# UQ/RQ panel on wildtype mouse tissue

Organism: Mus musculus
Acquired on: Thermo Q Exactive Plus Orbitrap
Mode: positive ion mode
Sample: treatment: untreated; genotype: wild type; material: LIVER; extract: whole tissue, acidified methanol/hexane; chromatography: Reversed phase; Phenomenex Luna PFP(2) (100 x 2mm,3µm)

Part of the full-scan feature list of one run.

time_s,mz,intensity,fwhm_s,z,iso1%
100,774.583,2.7e4,4,-,-
100,861.520,2.7e4,2,-,-
100,878.567,1.7e4,3,-,-
101,799.541,2.1e4,8,-,-
101,784.047,1.7e4,2,-,-
101,824.483,1.6e4,4,-,-
101,870.541,1.7e4,4,-,-
101,864.531,1.6e4,4,-,-
101,869.520,2.0e4,2,-,-
101,860.499,4.3e4,17,-,-
101,853.533,3.5e4,3,-,-
101,731.529,2.0e4,1,-,-
101,867.519,1.6e4,3,-,-
101,788.040,2.6e4,3,-,-
101,874.535,3.2e4,5,-,-
102,886.541,2.5e4,16,-,-
102,868.511,4.1e4,8,1,48
102,840.546,2.8e4,11,-,-
102,844.531,2.6e4,20,-,-
102,788.029,2.5e4,1,-,-
102,783.043,2.4e4,12,-,-
102,775.050,2.1e4,5,2,94
102,902.576,2.4e4,1,-,-
102,759.281,1.8e4,3,-,-
102,792.051,1.7e4,7,-,-
102,845.537,1.6e4,12,-,-
102,853.545,3.3e4,2,-,-
102,839.526,2.5e4,7,-,-
102,927.516,1.9e4,11,-,-
102,890.593,2.3e4,3,-,-
102,894.535,2.0e4,4,-,-
102,824.483,1.7e4,5,-,-
103,854.574,4.3e4,12,1,56
103,798.600,2.9e4,2,-,-
103,882.510,2.0e4,14,-,-
103,816.554,3.1e4,1,-,-
103,862.520,2.4e4,2,-,-
103,731.550,2.1e4,3,-,-
103,769.267,2.0e4,2,-,-
103,799.548,1.7e4,5,-,-
103,853.529,3.5e4,5,-,-
103,768.787,2.6e4,33,-,-
103,825.466,2.4e4,3,-,-
103,875.536,2.2e4,10,-,-
103,912.554,2.2e4,62,1,51
103,795.045,1.7e4,8,-,-
103,850.524,1.7e4,3,-,-
103,856.565,3.1e4,3,-,-
103,902.588,2.9e4,9,-,-
103,788.038,2.0e4,4,-,-
103,883.525,1.7e4,6,-,-
103,878.565,1.7e4,4,-,-
103,861.493,2.6e4,1,-,-
103,848.541,2.5e4,8,-,-
103,822.590,2.2e4,2,-,-
104,803.538,2.8e4,21,2,66
104,894.530,1.8e4,7,-,-
104,872.543,1.8e4,7,1,75
104,791.041,1.9e4,14,-,-
104,821.582,2.4e4,4,-,-
104,866.514,1.9e4,10,-,-
105,857.534,1.8e4,6,-,-
105,942.512,1.6e4,2,-,-
105,854.576,3.5e4,3,-,-
105,926.516,2.3e4,24,-,-
105,862.509,2.2e4,2,-,-
105,890.576,1.9e4,4,-,-
105,875.533,1.9e4,1,-,-
105,848.553,2.5e4,2,-,-
105,799.667,1.8e4,11,-,-
106,870.539,2.0e4,3,-,-
106,843.520,3.2e4,14,-,-
106,907.606,1.7e4,2,-,-
106,925.511,3.6e4,22,-,-
106,839.545,1.9e4,14,-,-
106,878.548,1.7e4,1,-,-
106,798.605,3.1e4,3,-,-
106,763.462,2.8e4,18,-,-
106,815.691,2.4e4,121,-,-
107,839.524,2.4e4,1,-,-
107,796.047,2.2e4,16,-,-
107,825.480,1.7e4,3,-,-
107,864.522,1.7e4,6,-,-
107,881.507,1.6e4,1,-,-
107,856.588,3.1e4,2,-,-
107,869.499,2.5e4,1,-,-
107,942.516,2.0e4,4,-,-
107,748.574,2.4e4,7,-,-
108,868.521,4.1e4,5,-,-
108,822.589,2.1e4,4,-,-
108,877.554,1.9e4,8,-,-
108,821.594,2.4e4,6,-,-
108,773.582,3.1e4,3,-,-
108,870.536,1.9e4,5,-,-
109,857.540,1.8e4,2,-,-
109,866.516,1.7e4,2,-,-
109,854.575,2.9e4,15,-,-
109,869.519,2.1e4,3,-,-
109,839.530,1.9e4,1,-,-
110,843.521,2.4e4,24,-,-
